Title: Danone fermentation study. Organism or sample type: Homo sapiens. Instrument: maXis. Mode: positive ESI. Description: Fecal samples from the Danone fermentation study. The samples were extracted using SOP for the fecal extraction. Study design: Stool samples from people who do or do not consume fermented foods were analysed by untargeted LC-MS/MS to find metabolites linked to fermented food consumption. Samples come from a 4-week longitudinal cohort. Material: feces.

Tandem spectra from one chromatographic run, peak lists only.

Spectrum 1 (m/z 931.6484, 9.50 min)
mz,intensity
99.0819,1
117.0898,3
157.1068,1
175.1321,2
225.8355,1
302.2059,2
302.7097,1
313.2002,2
349.2596,2
365.1330,1
371.2377,1
389.2541,2
447.2860,1
563.3834,3
621.4320,2
679.4573,2
737.5078,3
795.5493,1
796.5356,2
844.0519,1
853.6079,1
911.6380,1
928.1490,3
928.6004,2
928.6573,2
929.1627,15
929.6790,13
931.6483,100

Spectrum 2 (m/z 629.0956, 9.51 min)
mz,intensity
81.0314,8
117.0881,8
176.1353,2
186.1253,6
190.9010,2
233.1723,2
244.1646,5
267.1780,4
302.2062,7
302.7149,2
305.8754,3
313.2023,2
331.2063,3
447.2939,3
467.3096,4
487.3214,3
487.8292,2
561.3528,3
625.4204,2
625.5045,6
626.5005,6
627.1155,3
627.4327,2
629.0978,100

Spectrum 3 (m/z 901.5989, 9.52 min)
mz,intensity
81.0316,2
87.0445,14
88.0437,1
101.0942,1
117.0899,2
157.1189,1
175.1342,2
203.1277,2
229.1428,2
244.1685,1
287.1865,1
399.2308,2
457.2820,1
587.5444,2
791.5298,1
841.5773,1
850.0733,3
878.5940,8
879.0922,6
879.6078,4
880.0957,2
897.1272,2
897.6469,3
898.1482,1
898.6751,1
899.1238,17
899.6247,23
901.6003,100

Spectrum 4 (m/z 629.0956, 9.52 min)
mz,intensity
81.0311,4
117.0919,4
175.1322,3
186.1254,6
190.9021,5
215.1485,3
233.1803,3
267.1824,2
305.8765,3
313.1991,3
348.2001,2
371.2407,2
389.2590,3
438.2986,3
487.3260,2
611.9379,2
621.4014,2
621.4382,4
625.4906,7
626.4255,3
626.4999,3
627.4678,3
627.5082,3
629.0970,100

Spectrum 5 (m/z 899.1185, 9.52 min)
mz,intensity
87.0434,36
117.0897,6
157.1205,6
175.1343,8
203.1315,15
233.1720,7
261.1730,8
291.2204,7
337.0972,6
487.3344,5
649.4083,6
794.1187,5
821.0573,6
841.5776,7
841.9072,6
842.2474,6
849.5726,6
850.5703,9
878.5925,40
879.0938,35
879.2365,5
879.5972,19
881.6045,5
894.6060,5
895.7171,7
896.6447,13
897.1523,20
899.1207,100

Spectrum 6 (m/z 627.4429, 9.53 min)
mz,intensity
115.0765,24
117.0914,64
157.1024,21
175.1345,45
186.1227,20
190.9009,45
215.1541,21
233.1762,17
247.8236,24
248.1664,16
273.1883,51
286.8583,26
287.1940,17
305.8744,28
313.1971,19
331.2200,17
371.2393,16
389.2545,16
402.9359,16
409.2636,16
429.2870,19
445.2773,16
505.3339,24
563.3806,20
583.8915,25
621.4149,28
625.5094,100
627.4432,18

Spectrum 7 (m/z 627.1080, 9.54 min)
mz,intensity
81.0295,19
101.0954,13
117.0911,46
157.1033,23
157.1250,15
175.1321,14
186.1215,33
190.9041,18
233.1709,17
244.1674,30
247.8296,57
248.1663,23
267.1799,23
273.1938,20
286.8593,16
291.2266,18
351.2261,15
389.2444,22
447.2927,16
505.3313,19
603.3941,15
621.4269,28
625.4999,100
627.1019,23

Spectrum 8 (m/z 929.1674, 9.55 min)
mz,intensity
117.0910,25
157.1030,12
157.1243,10
175.1295,27
186.1226,8
273.2076,8
291.2255,9
302.1945,8
389.2513,20
447.3060,14
505.3391,14
563.3712,16
621.4149,28
679.4649,27
735.5084,7
737.5007,18
795.5442,21
843.5473,7
844.0571,11
853.5942,14
912.6365,7
913.6241,7
920.6550,7
921.1467,10
925.7045,9
927.1843,7
927.6051,7
929.1698,100

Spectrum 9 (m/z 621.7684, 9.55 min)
mz,intensity
81.0323,23
115.0745,20
117.0915,77
175.1338,25
185.1152,12
186.1246,21
190.9029,26
215.1461,15
227.2043,13
244.1659,21
247.8254,14
273.7020,17
291.2123,13
302.2077,18
313.1982,30
351.2391,11
371.2424,18
429.7814,11
438.2784,23
447.2921,16
447.8144,11
467.3132,13
503.3158,16
573.3628,12
619.3691,100
619.4442,44
619.5210,16
619.7418,11

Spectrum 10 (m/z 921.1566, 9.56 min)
mz,intensity
81.0312,27
101.0957,38
115.0738,31
117.0906,100
157.1067,15
157.1231,25
175.1322,59
186.1239,47
215.1468,53
233.1730,54
244.1669,41
273.1853,33
302.2057,28
302.7047,16
331.2311,31
389.2457,16
418.2917,16
447.2936,23
563.3743,21
621.4255,18
677.9767,20
737.5081,26
789.9909,29
795.5440,18
853.5886,16
917.1114,17
917.6242,18
919.3019,29

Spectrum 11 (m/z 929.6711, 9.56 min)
mz,intensity
99.0811,15
115.0759,11
117.0916,20
175.1337,19
186.1237,9
215.1713,8
233.1672,9
234.1754,7
244.1664,7
291.2249,8
302.2048,9
503.3160,8
505.3335,14
506.3410,8
563.3732,24
587.5700,8
621.4186,11
622.4365,8
670.9691,7
679.4636,15
680.4714,11
737.5045,12
795.5353,20
853.5847,10
911.6033,9
925.6877,8
926.7169,7
929.6667,100

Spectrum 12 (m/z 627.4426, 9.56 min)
mz,intensity
81.0308,33
99.0787,45
117.0912,55
157.1194,25
175.1322,19
186.1250,47
215.1440,49
233.1747,25
244.1650,27
267.1768,53
302.7143,21
307.2132,19
325.2079,20
331.2173,27
337.1062,25
371.2412,20
389.2526,20
409.2737,29
447.2930,36
496.3227,21
505.3336,31
516.3442,25
563.3783,22
621.4130,22
625.5027,100

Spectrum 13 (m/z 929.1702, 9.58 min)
mz,intensity
81.0320,22
115.0750,13
117.0915,21
175.1308,16
331.2055,12
371.2387,11
389.2523,10
447.2935,36
505.3297,34
563.3759,25
619.4098,10
621.4158,46
623.4246,12
679.4579,18
680.4630,13
737.5007,28
738.5115,11
795.5471,28
796.5599,17
853.5806,17
911.6260,19
912.6213,13
925.6624,16
926.6566,10
926.7029,12
927.1803,17
927.6649,12
929.1599,100

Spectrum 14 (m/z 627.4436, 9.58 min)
mz,intensity
81.0319,28
99.0808,60
117.0897,73
157.1053,49
175.1315,66
186.1239,63
215.1441,29
233.1740,51
247.8307,51
248.1679,40
267.1748,31
286.8619,26
317.1708,62
380.2474,29
389.2468,38
438.2865,27
447.2886,50
457.1947,32
496.3293,28
505.3378,44
525.3540,50
563.3742,42
621.4230,31
622.4236,37
625.3839,65
625.4960,100
627.4417,44

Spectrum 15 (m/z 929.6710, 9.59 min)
mz,intensity
115.0724,5
117.0892,11
157.1214,5
175.1344,5
233.1706,6
273.1847,7
389.2601,6
447.2960,7
465.3542,5
505.3462,6
545.3654,5
563.3702,6
621.4130,6
661.4625,4
679.4672,6
737.5038,14
738.5126,6
795.5412,7
853.5903,9
911.6301,5
912.6348,5
920.6542,9
921.1530,5
926.6905,11
927.1746,8
927.6865,5
928.1499,7
929.6694,100

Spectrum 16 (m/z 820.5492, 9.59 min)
mz,intensity
99.0800,6
115.0770,4
117.0893,4
133.0853,4
157.1288,3
175.1323,5
206.1371,5
264.1810,3
293.2093,4
306.1819,3
312.1819,3
337.1039,7
376.1972,3
708.9494,4
764.1951,17
764.5298,4
764.8512,7
769.0121,3
782.2811,3
797.5492,9
798.0582,5
816.5699,6
817.0501,6
817.6438,5
818.0706,21
818.4868,4
818.5723,19
820.5546,100

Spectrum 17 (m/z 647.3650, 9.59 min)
mz,intensity
254.9602,2
337.1032,100
338.0613,2
338.1065,7
647.3642,26

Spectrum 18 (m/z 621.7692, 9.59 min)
mz,intensity
101.0979,11
117.0922,60
175.1322,28
186.1211,17
190.9025,11
215.1501,14
229.1502,11
244.1610,22
247.8288,25
267.1728,13
286.8659,12
292.2152,13
302.2190,11
302.7082,14
307.1948,11
331.2395,12
380.2505,26
380.7543,12
409.2642,29
447.2969,30
448.2963,13
495.3340,13
563.3654,13
573.3666,21
574.3855,13
619.3643,100
619.4454,38
619.5106,11

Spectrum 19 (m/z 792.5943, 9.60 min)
mz,intensity
87.0438,28
96.9228,17
99.0806,24
166.0940,44
206.1403,15
212.0358,16
279.2037,17
305.6763,21
337.1061,35
376.3336,25
382.2609,18
441.2655,16
588.1482,16
660.4097,17
698.4695,16
726.0174,17
747.4449,20
747.4927,41
761.2616,23
764.9725,16
788.5194,29
788.8618,31
789.0594,24
789.5308,53
790.0735,16
790.5704,35
790.6142,17
792.5859,100

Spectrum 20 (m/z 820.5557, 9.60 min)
mz,intensity
117.0884,5
157.1206,10
177.0931,4
204.1416,4
235.1615,6
264.8478,5
293.1913,4
322.2198,5
337.1067,6
533.4242,4
649.5217,4
763.8439,4
764.1843,17
764.5211,12
764.8602,5
797.5612,8
798.0442,9
799.5314,4
816.5692,7
816.6443,5
816.8634,6
817.0580,12
817.5435,5
817.6102,5
817.7192,6
818.0751,36
818.5792,43
820.5510,100

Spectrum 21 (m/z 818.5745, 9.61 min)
mz,intensity
99.0791,17
111.9921,9
139.0735,12
157.1199,21
175.1359,9
202.9709,9
216.1348,9
233.1810,9
295.1859,10
337.0994,11
429.2837,9
735.4788,9
764.1916,13
764.5175,16
764.7932,10
793.0165,15
797.5514,27
798.0049,9
798.0661,9
814.5308,26
814.6035,22
815.0403,34
815.5511,100
815.6102,54
816.0590,50
816.5728,41
817.0292,9
818.5817,45

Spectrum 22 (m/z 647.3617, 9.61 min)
mz,intensity
186.1806,2
247.8292,4
315.2744,2
337.1056,100
338.1093,7
423.3466,2
643.7345,3
645.4707,4
645.5017,5
647.3626,13

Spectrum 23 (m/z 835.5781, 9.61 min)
mz,intensity
81.0325,12
87.0430,28
99.0767,7
101.0977,9
117.0911,8
175.1326,7
185.1307,6
247.8342,6
305.8707,9
337.1017,20
438.5047,6
447.7300,7
525.3530,9
563.3744,6
737.5032,7
758.0062,6
763.6619,6
782.8503,7
783.1996,13
783.5343,17
783.8755,8
784.1985,9
826.1052,6
831.5385,7
831.6547,11
833.1014,9
833.6128,28
835.5760,100

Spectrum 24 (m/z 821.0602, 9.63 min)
mz,intensity
85.1018,4
99.0806,15
101.0689,4
117.0899,5
157.1213,11
175.1304,5
206.1430,14
233.1722,6
291.7178,6
337.1083,12
370.2322,6
455.2881,5
660.0374,4
739.5179,7
763.8619,5
764.1829,7
769.5308,5
797.5480,17
798.0538,6
798.5498,8
799.0566,5
817.6149,10
817.6762,5
818.0772,26
818.5145,5
818.5803,40
819.0897,19
821.0523,100

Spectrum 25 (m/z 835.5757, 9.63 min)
mz,intensity
87.0442,5
99.0775,8
117.0933,6
139.0737,4
157.1183,9
175.1299,9
203.1313,5
215.1652,6
235.1618,5
248.1682,4
313.2070,4
337.1006,5
406.2720,4
409.7690,4
466.6851,4
670.5936,5
671.6052,4
783.1509,4
783.5087,4
783.8728,6
784.2077,6
790.0712,4
814.5498,7
833.1026,14
833.5450,4
833.5978,25
833.6445,10
835.5799,100

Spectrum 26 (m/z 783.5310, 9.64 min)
mz,intensity
87.0434,29
117.0926,9
157.1217,7
175.1298,6
204.1062,9
261.1720,6
287.1913,7
305.8706,8
394.2398,7
445.2386,5
583.4027,6
679.4672,7
728.4962,6
763.1492,6
779.5081,7
780.2347,6
780.5756,9
781.2136,14
781.5450,20
781.8751,20
783.5358,100

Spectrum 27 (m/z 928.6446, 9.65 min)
mz,intensity
87.0433,44
117.0937,12
175.1303,11
203.1256,16
273.1941,8
337.0990,8
389.2668,8
417.2362,8
429.2845,7
475.2865,8
563.3785,15
621.4182,15
679.4589,12
680.4494,11
737.5015,16
795.5582,8
796.5582,8
853.5862,8
853.6176,10
879.0958,9
907.6184,26
908.0711,11
908.1295,24
908.6210,17
909.1596,7
925.6589,21
926.6917,17
928.6432,100

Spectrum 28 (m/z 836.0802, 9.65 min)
mz,intensity
81.0318,9
87.0453,13
99.0784,8
117.0892,18
157.1234,10
175.1288,7
206.1352,7
233.1740,6
302.2055,8
325.2230,7
331.2079,6
337.1030,9
338.1093,10
413.2844,6
649.4374,6
782.8580,12
783.1841,10
783.8933,8
784.1967,6
784.5542,6
815.0693,9
832.6035,6
832.6569,6
833.1059,9
833.6017,28
833.6651,6
834.0945,6
836.0765,100

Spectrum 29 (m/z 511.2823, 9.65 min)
mz,intensity
89.0582,5
101.0757,12
134.9341,7
142.9050,5
142.9396,100
185.1517,6
235.0923,8
237.2141,5
239.1513,7
253.2636,6
254.2463,40
255.2512,20
282.2771,38
299.3003,12
300.3129,6
333.1165,5
337.1046,6
342.1079,6
369.2123,8
467.3973,7
508.3298,6
508.5431,9
508.6150,7
509.2793,6
509.3196,4
509.4992,41
509.5835,12
511.2836,6

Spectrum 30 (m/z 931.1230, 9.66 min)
mz,intensity
81.0306,2
87.0442,12
99.0813,2
115.0733,2
117.0904,3
145.0885,2
186.1292,2
200.1258,2
203.1295,2
204.1316,1
258.1631,2
371.2409,2
679.4765,2
795.5551,2
843.5602,1
879.6022,2
907.6187,9
908.1193,8
908.6308,3
920.6558,2
926.6794,2
927.1783,2
928.1409,28
928.5624,2
928.6418,33
928.7392,2
929.1492,21
931.1241,100
